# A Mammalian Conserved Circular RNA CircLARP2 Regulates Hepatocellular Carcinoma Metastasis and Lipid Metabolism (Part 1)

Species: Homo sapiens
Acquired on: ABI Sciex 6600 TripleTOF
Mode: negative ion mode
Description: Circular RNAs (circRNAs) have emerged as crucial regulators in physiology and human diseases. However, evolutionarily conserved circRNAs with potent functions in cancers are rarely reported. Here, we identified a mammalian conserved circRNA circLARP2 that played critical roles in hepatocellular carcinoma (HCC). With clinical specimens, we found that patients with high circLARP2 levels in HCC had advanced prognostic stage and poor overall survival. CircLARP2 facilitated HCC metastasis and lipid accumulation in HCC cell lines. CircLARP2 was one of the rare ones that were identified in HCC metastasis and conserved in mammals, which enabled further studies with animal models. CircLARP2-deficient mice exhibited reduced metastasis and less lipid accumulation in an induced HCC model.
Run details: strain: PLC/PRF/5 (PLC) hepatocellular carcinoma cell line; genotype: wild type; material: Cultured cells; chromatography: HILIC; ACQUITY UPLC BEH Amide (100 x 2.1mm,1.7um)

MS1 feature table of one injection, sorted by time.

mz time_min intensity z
967.6380 12.85 8.2e5 1
716.5622 12.85 8.1e5 1
928.6295 12.85 5.3e5 1
1029.6100 12.85 2.1e5 1
895.6674 12.85 2.0e5 -
889.6216 12.85 1.9e5 -
910.6547 12.85 1.8e5 -
798.5675 12.85 1.7e5 1
1108.7774 12.85 1.5e5 -
665.5388 12.86 7.4e5 1
1207.8097 12.86 6.0e5 1
1084.7160 12.86 5.3e5 -
954.6449 12.86 4.8e5 1
1161.8035 12.86 2.7e5 1
796.5887 12.86 2.6e5 -
1035.6254 12.86 2.0e5 -
951.6828 12.86 1.8e5 1
996.6162 12.86 1.7e5 -
1006.6993 12.86 1.6e5 -
823.6730 12.86 1.4e5 -
1097.5965 12.86 1.1e5 -
1152.7035 12.86 1.1e5 -
1163.7536 12.88 3.8e5 1
980.6627 12.88 2.1e5 1
652.5913 12.88 1.4e5 1
766.5784 12.88 1.3e5 1
806.5869 12.88 1.1e5 -
655.5095 12.88 1.1e5 -
1275.7974 12.88 1.0e5 -
1146.7921 12.90 2.5e5 1
1260.7847 12.90 2.2e5 1
864.6515 12.90 1.6e5 -
1009.6271 12.90 1.4e5 -
788.5844 12.90 1.3e5 -
890.6983 12.92 3.7e5 1
626.5752 12.92 3.6e5 1
915.6350 12.92 3.4e5 1
1738.3461 12.92 3.1e5 1
858.1207 12.92 1.7e5 -
1478.2177 12.92 1.3e5 1
